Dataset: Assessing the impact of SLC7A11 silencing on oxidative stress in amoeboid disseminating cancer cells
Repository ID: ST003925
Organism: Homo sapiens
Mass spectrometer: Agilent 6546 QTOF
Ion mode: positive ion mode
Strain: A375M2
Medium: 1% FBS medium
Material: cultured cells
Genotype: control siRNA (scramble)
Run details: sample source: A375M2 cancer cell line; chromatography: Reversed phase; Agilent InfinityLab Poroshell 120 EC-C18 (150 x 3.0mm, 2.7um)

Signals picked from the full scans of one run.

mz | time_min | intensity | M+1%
831.575 | 18.85 | 6.3e3 | -
399.096 | 18.85 | 5.8e3 | -
247.072 | 18.87 | 2.6e4 | 26
105.033 | 18.87 | 1.9e4 | -
343.131 | 18.87 | 1.7e4 | 28
607.399 | 18.87 | 1.5e4 | 31
222.147 | 18.87 | 1.2e4 | -
602.444 | 18.87 | 6.6e3 | -
381.087 | 18.87 | 6.4e3 | -
879.514 | 18.87 | 5.2e3 | -
755.388 | 18.88 | 1.1e4 | 60
355.152 | 18.88 | 6.1e3 | -
413.531 | 18.88 | 5.6e3 | -
385.377 | 18.88 | 5.1e3 | -
302.143 | 18.90 | 2.4e4 | -
757.402 | 18.90 | 2.1e4 | 48
397.139 | 18.90 | 1.6e4 | 41
584.880 | 18.90 | 8.3e3 | 66
381.108 | 18.90 | 8.2e3 | -
482.259 | 18.90 | 5.1e3 | -
787.415 | 18.90 | 5.1e3 | -
226.950 | 18.92 | 9.2e3 | -
581.254 | 18.92 | 9.2e3 | 33
558.418 | 18.92 | 8.2e3 | 42
464.371 | 18.92 | 6.7e3 | -
487.227 | 18.93 | 8.4e3 | -
799.586 | 18.93 | 6.6e3 | -
481.401 | 18.95 | 5.8e3 | -
542.319 | 18.95 | 5.6e3 | -
119.085 | 18.97 | 1.8e4 | -
666.235 | 18.97 | 6.8e3 | -
807.570 | 18.97 | 6.1e3 | -
519.348 | 18.98 | 1.7e4 | 38
268.299 | 18.98 | 1.5e4 | -
798.583 | 18.98 | 1.2e4 | -
369.382 | 18.98 | 1.0e4 | -
433.181 | 18.98 | 7.5e3 | -
151.028 | 18.98 | 6.4e3 | -
541.238 | 18.98 | 5.2e3 | -
734.504 | 18.98 | 5.1e3 | -
